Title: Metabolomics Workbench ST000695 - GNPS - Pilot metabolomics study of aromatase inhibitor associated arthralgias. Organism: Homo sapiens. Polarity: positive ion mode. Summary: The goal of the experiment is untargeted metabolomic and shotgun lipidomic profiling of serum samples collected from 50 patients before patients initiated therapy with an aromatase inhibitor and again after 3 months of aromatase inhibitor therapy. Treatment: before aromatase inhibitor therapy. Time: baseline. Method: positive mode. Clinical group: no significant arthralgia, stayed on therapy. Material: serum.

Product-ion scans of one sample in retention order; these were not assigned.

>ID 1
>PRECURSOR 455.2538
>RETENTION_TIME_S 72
#mz	RelativeIntensity
59.0618	79.3
419.3313	4.6
446.8357	19.0
455.2507	100.0

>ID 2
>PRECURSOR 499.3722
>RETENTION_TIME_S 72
#mz	RelativeIntensity
59.0515	3.0
59.0645	9.2
133.0853	4.4
426.3107	2.0
482.3849	16.9
499.3766	100.0

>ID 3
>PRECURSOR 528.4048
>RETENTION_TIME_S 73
#mz	RelativeIntensity
117.0901	2.8
157.0950	6.4
159.1372	4.3
161.1191	4.3
185.1899	2.3
235.1536	5.3
279.2328	4.3
297.2328	5.9
349.3090	6.4
358.2293	11.3
363.2622	6.5
387.2755	2.5
395.3458	3.4
405.3805	5.2
429.3686	7.1
439.3471	9.0
447.3632	7.2
457.3724	5.5
475.3832	17.6
493.3880	25.3
511.3882	64.4
519.8816	20.5
528.4053	100.0

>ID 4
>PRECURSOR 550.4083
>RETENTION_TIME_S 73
#mz	RelativeIntensity
59.0517	1.9
59.0660	1.1
89.0585	2.0
103.0788	9.6
115.1162	6.0
119.0508	7.7
131.1055	0.8
143.1077	1.7
145.1219	3.0
159.1418	8.4
191.1223	5.8
195.0345	10.3
203.1632	1.0
219.1539	4.2
249.1697	3.3
261.2109	5.1
265.1118	3.4
314.7358	3.7
399.1846	16.1
497.3545	4.7
515.3704	1.6
515.4072	6.4
528.3674	4.8
533.2113	4.9
533.2488	3.2
533.2834	12.2
541.8776	8.2
541.8985	4.1
550.4010	100.0

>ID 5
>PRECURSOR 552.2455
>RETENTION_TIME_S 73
#mz	RelativeIntensity
116.9672	13.1
134.9771	4.8
152.9882	3.0
195.0356	99.1
274.2763	100.0
358.2132	93.6
389.3549	3.2
494.3031	5.5
494.3270	16.1
499.3746	8.3
517.3812	10.3
517.4246	3.7
535.3807	5.7
535.3954	3.8

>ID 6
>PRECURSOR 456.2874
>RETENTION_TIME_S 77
#mz	RelativeIntensity
59.0631	15.5
98.0947	2.3
109.0986	0.8
123.1135	2.0
133.0930	3.1
151.1115	1.0
156.1376	17.4
161.1270	1.0
173.1324	1.1
189.1624	1.5
207.1752	1.2
223.1639	1.5
225.1783	2.1
235.2049	2.9
239.1475	0.9
245.2324	1.3
251.1978	1.6
253.2164	1.6
263.1280	1.0
263.2402	1.0
279.2264	3.7
375.3186	3.0
377.3448	1.2
392.3741	1.6
397.2037	2.4
397.2184	1.2
398.2450	1.2
421.3120	0.8
421.3352	2.5
421.3671	0.8
439.3384	5.8
439.3553	0.8
447.3246	1.9
447.3342	2.1
447.8232	1.7
456.2847	100.0

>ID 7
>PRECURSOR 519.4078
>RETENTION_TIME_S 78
#mz	RelativeIntensity
81.0718	1.9
104.1088	7.6
119.0855	10.4
125.0022	7.1
149.0428	1.3
173.0948	5.6
184.0707	23.7
195.0345	25.6
323.2705	8.9
323.2862	1.9
325.2833	7.6
353.1722	6.0
398.9798	4.2
416.2160	6.5
422.3817	4.3
428.2100	6.6
470.2623	32.9
501.3204	11.8
501.3931	25.3
502.2941	4.7
502.3281	3.9
519.4040	100.0

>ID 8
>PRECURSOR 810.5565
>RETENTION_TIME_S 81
#mz	RelativeIntensity
247.2044	3.1
557.1628	3.7
616.1772	100.0
793.5259	7.7
810.5547	72.9

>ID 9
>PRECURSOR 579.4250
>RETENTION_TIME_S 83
#mz	RelativeIntensity
104.1073	3.6
184.0735	13.5
185.0762	3.8
452.1754	5.1
503.3372	7.6
520.3406	11.7
521.3431	100.0
523.1364	3.2
534.2717	3.1
562.2733	7.0
570.9133	3.3
579.4241	27.5

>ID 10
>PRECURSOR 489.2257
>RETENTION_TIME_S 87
#mz	RelativeIntensity
59.0632	35.9
119.0878	3.5
120.0855	1.3
133.0655	1.8
135.0810	1.3
195.0323	4.0
249.1106	4.6
250.1197	2.0
387.1703	1.1
416.2214	1.2
472.2625	1.4
472.2845	2.5
489.2282	100.0

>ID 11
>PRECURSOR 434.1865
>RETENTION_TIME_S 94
#mz	RelativeIntensity
58.0697	9.0
113.0541	5.6
119.0881	15.1
120.0917	5.8
129.0780	4.5
134.0378	97.9
195.0383	3.7
399.2621	5.3
417.2179	25.5
417.3184	5.4
417.3443	5.4
434.1888	100.0

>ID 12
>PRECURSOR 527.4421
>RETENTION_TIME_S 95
#mz	RelativeIntensity
59.0627	19.6
104.1067	1.6
113.1051	2.5
119.0900	0.6
177.1264	1.1
195.0331	1.7
327.1872	2.6
412.2853	1.2
467.1510	2.5
467.2044	3.1
509.2565	0.6
510.3966	1.1
527.4407	100.0

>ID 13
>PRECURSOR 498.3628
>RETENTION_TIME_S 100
#mz	RelativeIntensity
86.0980	5.4
104.1069	28.3
105.1104	8.9
124.9999	7.0
184.0730	100.0
185.0760	44.3
186.0773	31.1
314.2785	3.1
315.2808	6.7
417.3736	3.0
421.2623	3.2
480.3341	62.2
496.7451	5.3

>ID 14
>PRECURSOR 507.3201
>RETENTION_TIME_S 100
#mz	RelativeIntensity
104.1078	7.8
125.0033	4.7
184.0744	21.1
195.0495	5.1
313.2792	4.6
342.1891	4.3
458.6761	4.5
459.2449	55.8
462.2866	6.7
478.3246	5.7
478.3423	11.1
496.3407	100.0
498.3221	5.2
507.3239	45.1

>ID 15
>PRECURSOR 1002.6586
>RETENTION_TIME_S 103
#mz	RelativeIntensity
104.1070	1.0
184.0735	1.2
459.2446	1.3
496.3398	12.1
497.3410	1.4
510.3494	1.3
518.3215	8.7
534.2968	2.7
748.2798	1.0
754.9974	1.2
988.4923	0.9
991.6738	28.4
992.7018	0.9
1002.6576	100.0

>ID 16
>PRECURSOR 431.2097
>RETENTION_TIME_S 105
#mz	RelativeIntensity
95.0263	2.3
116.9678	1.5
134.9790	0.5
140.9854	3.0
147.1181	0.6
161.0720	1.6
161.0961	3.2
195.0357	7.4
207.0538	0.9
225.0442	8.3
225.0655	3.5
233.1134	0.7
237.0827	10.6
281.1272	0.7
289.1751	1.2
317.3018	1.1
337.1907	2.0
371.1944	1.3
414.2471	1.0
431.2104	100.0

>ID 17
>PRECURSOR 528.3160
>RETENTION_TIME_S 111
#mz	RelativeIntensity
87.0454	1.6
104.1090	7.6
161.0225	1.9
195.0349	1.6
203.1299	1.6
279.2296	1.3
339.2874	6.1
345.3012	1.9
356.2941	4.4
387.2912	9.3
425.2636	3.2
431.1787	1.7
447.3760	1.3
457.2154	2.0
469.2918	42.3
475.1991	1.6
475.3777	3.1
478.3320	3.1
493.3911	2.5
498.7931	2.8
504.2832	6.3
504.3504	2.2
510.3145	2.4
511.3565	9.0
511.4116	2.5
528.3203	100.0

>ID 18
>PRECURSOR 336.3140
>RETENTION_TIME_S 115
#mz	RelativeIntensity
89.0605	30.7
133.0853	9.5
151.0971	100.0
319.2847	35.6
336.3145	25.6

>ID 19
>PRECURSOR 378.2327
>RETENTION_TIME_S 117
#mz	RelativeIntensity
59.0658	8.1
97.9695	4.3
136.9894	5.1
153.0205	4.0
167.0395	4.2
170.9962	8.5
185.0060	4.4
197.0928	4.6
225.0397	4.9
233.0729	6.6
249.0660	5.2
257.9632	7.0
279.0998	13.6
305.1340	5.7
319.1957	100.0
325.2209	5.9
335.1587	14.9
335.1686	6.0
337.1673	73.2
337.1982	14.0
343.2537	8.1
361.1894	10.3
361.2109	10.3
361.3088	6.2
378.2275	8.5

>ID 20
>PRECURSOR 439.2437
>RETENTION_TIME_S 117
#mz	RelativeIntensity
319.1951	100.0
337.2052	11.9
379.2182	14.6
439.2487	11.6

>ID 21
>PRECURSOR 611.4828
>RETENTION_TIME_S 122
#mz	RelativeIntensity
195.0347	7.3
279.2330	13.2
280.2356	11.1
389.3413	5.3
390.3442	5.8
404.3575	5.4
436.3463	6.2
464.3445	3.3
497.0915	7.6
512.3664	4.8
522.4376	7.0
540.4514	10.1
548.4663	3.3
549.3045	6.5
558.4608	42.3
576.4673	100.0
594.4810	61.0

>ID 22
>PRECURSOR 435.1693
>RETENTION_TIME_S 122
#mz	RelativeIntensity
59.0626	2.3
82.9891	1.4
83.0476	2.2
116.0686	3.9
117.0113	8.1
135.0253	2.1
147.0199	12.2
183.0406	24.4
195.0436	5.1
229.0019	41.9
314.9833	2.2
319.2054	2.2
379.1025	10.7
386.2040	9.0
417.1468	3.7
418.2111	7.5
418.2300	9.9
435.1668	100.0

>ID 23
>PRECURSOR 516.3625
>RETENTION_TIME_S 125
#mz	RelativeIntensity
59.0628	1.3
59.0709	1.7
100.1084	2.2
161.0178	5.9
413.2686	3.4
419.3684	3.4
445.3872	3.5
457.2892	38.1
471.2011	4.8
499.2849	1.2
499.3622	2.5
516.3666	100.0

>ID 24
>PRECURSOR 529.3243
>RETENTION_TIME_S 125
#mz	RelativeIntensity
86.0994	4.3
90.0688	3.3
104.1086	9.1
135.0895	3.4
162.9494	2.2
179.1143	3.9
184.0790	0.8
327.2900	7.3
329.1996	4.0
329.2106	11.3
330.2022	10.0
335.2239	17.5
456.1201	1.2
492.3368	10.3
492.3563	2.6
499.7923	18.7
511.4140	7.8
512.4265	9.2
526.7755	2.7
529.3293	100.0

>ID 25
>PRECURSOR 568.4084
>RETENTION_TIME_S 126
#mz	RelativeIntensity
184.0730	10.3
492.3420	5.7
510.3533	100.0
568.4060	11.8

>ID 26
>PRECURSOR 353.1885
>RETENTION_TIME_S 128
#mz	RelativeIntensity
55.0574	1.3
57.0720	0.7
67.0555	0.6
82.0760	0.6
83.0510	11.9
95.0858	0.8
96.0903	0.6
105.0718	1.1
146.8723	1.3
147.0823	1.5
147.1189	3.7
148.8865	1.1
159.0201	2.7
193.0429	0.7
211.0586	0.6
215.0840	2.1
232.9829	4.6
250.9936	2.7
293.0043	4.8
311.0210	1.2
311.9878	0.8
318.3011	0.9
319.2972	0.7
323.1755	0.6
336.2980	9.0
353.1888	100.0

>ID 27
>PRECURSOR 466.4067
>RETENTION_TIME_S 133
#mz	RelativeIntensity
119.0824	2.0
121.0960	0.8
133.0865	3.3
195.0354	1.5
223.1545	1.6
239.1501	12.3
265.2194	1.2
269.2140	1.8
273.2082	1.2
279.2301	8.7
287.2766	1.2
305.2520	1.9
319.2658	1.3
333.2835	1.3
346.2108	2.7
389.3402	5.0
403.3664	18.6
413.3104	2.2
413.3413	11.2
421.3574	2.2
431.3087	0.7
431.3475	18.3
449.3550	9.4
466.4104	100.0

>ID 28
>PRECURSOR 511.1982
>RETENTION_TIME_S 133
#mz	RelativeIntensity
104.1058	2.7
105.1086	1.1
184.0730	17.1
185.0751	3.2
455.1353	33.2
473.1483	1.5
492.3410	1.5
493.3478	6.7
509.5798	1.1
511.1988	100.0

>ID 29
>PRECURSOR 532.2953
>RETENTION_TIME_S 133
#mz	RelativeIntensity
104.1070	4.7
119.0862	100.0
120.0894	30.0
133.0653	15.2
134.0673	6.9
235.1476	5.3
236.1547	3.6
244.1021	3.1
263.1245	5.5
264.1309	6.4
308.1204	6.8
327.2868	4.4
397.2047	5.1
398.2053	13.6
411.1863	3.5
412.1836	10.2
473.2664	45.2
487.2278	3.7

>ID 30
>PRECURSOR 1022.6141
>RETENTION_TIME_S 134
#mz	RelativeIntensity
433.1564	9.7
492.3446	100.0
534.2745	14.1
1022.6063	13.5

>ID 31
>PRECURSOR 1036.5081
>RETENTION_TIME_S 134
#mz	RelativeIntensity
119.0857	3.7
397.2004	6.0
531.2750	100.0
548.3002	34.9
1036.5046	23.7

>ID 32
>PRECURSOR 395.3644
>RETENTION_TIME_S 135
#mz	RelativeIntensity
89.0613	20.4
90.0655	5.7
133.0866	20.3
134.0904	8.7
151.0975	4.3
156.9791	3.8
158.9953	3.1
170.9963	5.5
173.0113	3.7
177.1120	5.0
195.1235	100.0
196.1271	58.9
313.1670	34.4
331.1792	3.9
354.1915	11.8
378.3307	89.9

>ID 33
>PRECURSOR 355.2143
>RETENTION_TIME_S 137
#mz	RelativeIntensity
295.1942	100.0
313.2049	25.8

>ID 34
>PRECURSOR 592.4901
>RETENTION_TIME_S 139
#mz	RelativeIntensity
59.0635	18.4
119.0832	6.1
135.1164	3.8
265.2165	5.0
279.2354	18.3
295.1927	40.6
299.2380	5.0
313.2030	13.2
339.2436	6.6
340.2574	8.3
389.3408	12.6
403.3532	5.8
423.3297	8.9
425.3460	8.6
431.3508	3.0
461.3437	13.6
463.3849	3.1
495.0886	9.3
512.4288	4.9
521.4460	4.9
531.2769	13.8
532.3383	10.0
539.4434	20.0
551.2332	7.6
551.4360	48.0
557.4559	100.0
569.4313	8.6
575.4607	56.0
590.4208	4.4

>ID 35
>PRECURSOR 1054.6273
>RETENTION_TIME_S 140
#mz	RelativeIntensity
184.0736	7.8
524.3708	100.0

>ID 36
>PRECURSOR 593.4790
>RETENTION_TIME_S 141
#mz	RelativeIntensity
185.1272	1.3
195.0347	2.5
277.2185	1.6
279.2323	4.6
280.2358	3.0
296.1978	2.4
297.2432	1.8
315.2557	1.5
319.1968	2.7
337.1992	1.5
389.3316	2.1
390.3423	4.2
391.3506	1.8
399.2466	2.5
399.3000	7.1
403.3584	6.1
404.3584	1.6
417.3709	1.3
462.3642	1.1
473.2444	4.5
473.3598	1.1
491.2517	2.1
496.0657	1.1
522.4396	4.1
533.3098	3.1
533.3286	1.3
533.3530	2.5
539.4318	2.4
540.4490	4.3
552.4405	2.3
557.4536	7.8
558.4572	27.8
575.4662	17.4
576.4702	12.3
591.5695	1.8
593.4728	100.0

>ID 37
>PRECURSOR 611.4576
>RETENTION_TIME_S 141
#mz	RelativeIntensity
185.1150	3.1
277.2154	4.5
278.2173	3.8
279.2313	22.4
280.2339	17.9
295.1939	86.1
296.2320	5.2
313.2037	22.3
315.2531	3.9
355.2143	8.8
390.3592	3.2
392.3618	4.2
403.3555	5.6
404.3632	16.9
464.3406	5.4
522.4460	4.6
540.4543	6.9
551.4326	82.9
558.4577	33.8
569.4463	7.8
576.4688	100.0
593.4866	5.9
594.4801	65.3
611.4562	8.8

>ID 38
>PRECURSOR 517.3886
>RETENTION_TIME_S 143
#mz	RelativeIntensity
215.1430	1.4
217.0176	2.9
219.1402	2.6
223.0565	2.2
237.1498	11.7
239.1517	1.9
239.1679	3.3
279.1144	2.5
303.2264	2.9
321.2418	11.5
349.0580	2.9
350.1886	2.1
353.1979	1.4
405.1248	9.2
445.1150	1.2
446.3850	2.0
461.1827	35.5
515.7399	1.3
517.3856	100.0

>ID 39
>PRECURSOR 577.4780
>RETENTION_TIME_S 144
#mz	RelativeIntensity
119.0863	23.2
120.0898	8.7
133.0646	5.1
195.0347	7.3
236.1483	2.9
263.1299	7.1
264.1293	4.1
279.2307	2.6
307.1183	3.5
391.3566	4.4
397.2032	6.7
398.2040	5.0
405.3734	2.5
411.1715	2.5
412.1871	5.5
429.3663	4.6
457.2083	4.2
531.2852	5.3
532.2747	74.4
536.0510	6.0
541.4529	3.6
559.4756	29.9
575.4913	2.3
577.4818	100.0

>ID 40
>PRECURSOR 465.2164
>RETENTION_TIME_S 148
#mz	RelativeIntensity
119.0844	6.5
145.1028	3.8
167.0615	5.3
195.0452	13.4
220.1259	30.6
223.1534	14.3
225.0676	5.5
235.1486	100.0
237.1668	19.4
281.1173	13.7
313.1389	16.9
331.1508	92.7
402.3480	3.7
